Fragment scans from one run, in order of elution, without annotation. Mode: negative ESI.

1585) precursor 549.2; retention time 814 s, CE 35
mass      INTENSITY
===================
503.3     100
207.1     68
209.1     5

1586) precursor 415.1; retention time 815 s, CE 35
mass      INTENSITY
===================
371.2     100
299.3     86
372.3     85
260.1     69
267.1     43
327.4     41
283.1     40
398.0     33
225.4     18
289.9     17

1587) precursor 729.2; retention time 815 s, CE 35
mass      INTENSITY
===================
711.6     100
602.3     94
256.2     37
667.3     28
509.3     17
493.7     10

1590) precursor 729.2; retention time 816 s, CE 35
mass      INTENSITY
===================
388.1     100
712.3     72
242.1     41
667.1     24
256.0     23
386.1     23
389.0     11

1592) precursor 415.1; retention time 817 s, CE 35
mass      INTENSITY
===================
341.3     100
253.3     27
152.8     19
200.1     19
371.1     18
327.2     17
397.2     15
401.2     11
326.4     9
171.2     7
335.1     7

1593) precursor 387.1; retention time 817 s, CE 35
mass      INTENSITY
===================
342.3     100
341.4     18

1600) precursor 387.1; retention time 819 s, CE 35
mass      INTENSITY
===================
342.1     100
341.2     12

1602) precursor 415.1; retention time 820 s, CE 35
mass      INTENSITY
===================
396.9     100
370.9     61
253.4     54
327.2     36
283.3     34
372.3     25

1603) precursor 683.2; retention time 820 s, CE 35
mass      INTENSITY
===================
341.2     100

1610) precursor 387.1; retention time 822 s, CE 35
mass      INTENSITY
===================
341.2     100

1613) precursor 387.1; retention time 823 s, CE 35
mass      INTENSITY
===================
342.2     100
341.3     10

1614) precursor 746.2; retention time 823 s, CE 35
mass      INTENSITY
===================
727.9     100
242.1     98
728.5     75
269.9     42
372.8     39
391.8     34
626.0     33
702.3     20
554.0     13

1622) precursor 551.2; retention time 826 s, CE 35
mass      INTENSITY
===================
209.0     100

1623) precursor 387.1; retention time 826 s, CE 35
mass      INTENSITY
===================
341.2     100

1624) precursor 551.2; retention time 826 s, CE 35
mass      INTENSITY
===================
209.0     100
210.1     39

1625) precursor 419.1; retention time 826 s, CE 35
mass      INTENSITY
===================
337.4     100
400.2     39
401.2     33
297.4     32

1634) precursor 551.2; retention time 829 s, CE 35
mass      INTENSITY
===================
209.0     100

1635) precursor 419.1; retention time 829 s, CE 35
mass      INTENSITY
===================
209.1     100

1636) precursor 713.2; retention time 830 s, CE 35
mass      INTENSITY
===================
209.1     100
503.2     52

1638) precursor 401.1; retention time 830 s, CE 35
mass      INTENSITY
===================
365.2     100
384.2     94
382.1     46

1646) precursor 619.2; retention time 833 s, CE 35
mass      INTENSITY
===================
587.2     100
429.2     90
543.3     65
471.2     40
601.3     32
525.2     11
411.2     7
453.3     5

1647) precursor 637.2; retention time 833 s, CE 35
mass      INTENSITY
===================
295.1     100
337.2     93
261.3     14
619.2     9
607.5     7
383.2     5
346.4     4

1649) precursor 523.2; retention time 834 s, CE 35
mass      INTENSITY
===================
261.1     100
487.2     32
505.4     30
243.1     20
409.0     7

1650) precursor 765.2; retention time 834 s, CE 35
mass      INTENSITY
===================
261.1     100
243.1     33
225.1     14
337.2     8
746.9     5
685.2     5

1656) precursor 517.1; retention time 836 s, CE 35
mass      INTENSITY
===================
339.4     100
499.2     37
273.0     27
309.3     25
498.4     11

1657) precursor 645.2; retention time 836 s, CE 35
mass      INTENSITY
===================
627.3     100
481.3     9
499.4     7
541.4     7
513.6     5

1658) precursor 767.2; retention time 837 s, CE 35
mass      INTENSITY
===================
383.2     100

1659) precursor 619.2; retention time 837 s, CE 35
mass      INTENSITY
===================
587.2     100
429.2     95
543.4     61
471.2     36
601.3     27
525.3     8
453.2     8
411.3     7
575.3     6
569.3     5

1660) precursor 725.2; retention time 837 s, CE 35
mass      INTENSITY
===================
383.2     100

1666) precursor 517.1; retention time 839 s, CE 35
mass      INTENSITY
===================
381.1     100
359.0     42
355.5     28
499.3     25
246.9     15
339.7     15
388.0     15
329.1     14
357.0     13

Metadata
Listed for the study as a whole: Petroselinum crispum, blank sample
Mass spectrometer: LTQ-FT (Thermo Fisher Scientific)
Sample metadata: cultivar: Paramount; organism: Petroselinum crispum; treatment: cultivation shelf grown; tissue: root
Dataset: LC-MS analysis of parsley
